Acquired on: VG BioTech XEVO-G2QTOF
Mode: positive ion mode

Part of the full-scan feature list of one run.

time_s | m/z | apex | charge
16 | 141.960 | 4.6e1 | -
19 | 97.967 | 8.9e1 | -
28 | 97.966 | 9.2e1 | -
34 | 97.969 | 1.2e2 | -
44 | 110.008 | 8.3e2 | -
44 | 68.983 | 1.1e2 | -
67 | 162.022 | 1.1e2 | -
67 | 76.022 | 6.4e1 | -
69 | 95.010 | 4.6e1 | -
75 | 144.101 | 1.0e2 | -
75 | 98.097 | 6.0e1 | -
84 | 162.022 | 1.9e2 | -
84 | 116.014 | 6.0e1 | -
112 | 86.095 | 2.3e2 | -
113 | 268.102 | 1.1e2 | -
120 | 163.039 | 3.3e2 | -
136 | 120.080 | 1.1e3 | 1
160 | 135.043 | 2.8e2 | -
161 | 145.028 | 5.7e2 | -
161 | 163.039 | 4.3e3 | 1
161 | 164.040 | 3.6e2 | -
161 | 135.049 | 1.1e2 | -
163 | 117.033 | 2.2e2 | -
166 | 145.033 | 1.1e2 | -
174 | 319.146 | 1.4e2 | -
190 | 163.041 | 7.4e1 | -
234 | 229.051 | 5.6e1 | -
234 | 303.051 | 1.3e3 | -
235 | 153.018 | 7.3e1 | -
245 | 287.054 | 1.4e3 | 1
251 | 287.058 | 1.2e3 | 1
251 | 287.053 | 1.3e3 | 1
251 | 121.027 | 1.0e2 | -
291 | 175.139 | 2.9e1 | -
292 | 135.117 | 1.1e2 | -
300 | 438.191 | 1.2e2 | -
314 | 155.086 | 9.6e1 | -
314 | 171.081 | 9.3e1 | -
315 | 122.027 | 3.3e2 | -
315 | 422.203 | 3.0e2 | -
315 | 283.175 | 1.4e2 | -
315 | 283.164 | 1.1e2 | -
315 | 301.189 | 1.0e2 | -
315 | 173.094 | 1.1e2 | -
315 | 123.081 | 4.3e1 | -
316 | 422.194 | 3.0e2 | -
332 | 585.217 | 1.3e2 | -
332 | 504.279 | 4.7e1 | -
334 | 125.093 | 1.3e2 | -
334 | 449.232 | 1.1e2 | -
334 | 449.250 | 8.1e1 | -
334 | 486.266 | 5.9e1 | -
335 | 583.224 | 5.2e2 | -
335 | 431.234 | 8.0e1 | -
335 | 125.059 | 7.7e1 | -
336 | 449.218 | 8.7e1 | -
336 | 123.079 | 8.3e1 | -
338 | 123.081 | 4.7e1 | -
345 | 169.080 | 9.1e1 | -
347 | 169.089 | 2.8e2 | -
347 | 169.086 | 5.8e2 | -
349 | 123.079 | 3.6e2 | -
349 | 125.096 | 9.9e1 | -
351 | 169.081 | 6.9e1 | -
362 | 169.086 | 1.6e2 | -
374 | 551.235 | 1.2e2 | -
374 | 471.281 | 6.0e1 | -
377 | 552.239 | 3.5e1 | -
412 | 469.256 | 1.5e3 | -
412 | 433.235 | 6.0e2 | -
413 | 265.156 | 4.0e2 | -
414 | 283.170 | 3.7e2 | -
414 | 470.264 | 3.6e2 | -
414 | 171.082 | 6.8e1 | -
487 | 105.032 | 7.6e1 | -
548 | 520.325 | 4.5e1 | -
674 | 147.932 | 2.1e2 | -
699 | 142.126 | 7.7e1 | -
739 | 105.952 | 4.0e1 | -
787 | 97.968 | 4.7e1 | -
804 | 141.957 | 8.4e1 | -
805 | 97.965 | 8.2e1 | -
810 | 97.968 | 1.9e2 | -
814 | 97.963 | 7.4e1 | -
819 | 97.968 | 1.3e2 | -
821 | 141.955 | 9.6e1 | -
824 | 141.960 | 9.2e1 | -
832 | 97.964 | 3.6e1 | -
835 | 141.954 | 4.7e1 | -
845 | 97.970 | 9.0e1 | -
847 | 97.967 | 9.3e1 | -
851 | 97.969 | 1.4e2 | -
853 | 97.972 | 9.2e1 | -
861 | 141.958 | 3.9e1 | -
870 | 141.961 | 5.9e1 | -
875 | 97.968 | 7.9e1 | -
886 | 141.959 | 1.4e2 | -
893 | 97.966 | 5.0e1 | -
896 | 141.961 | 8.8e1 | -
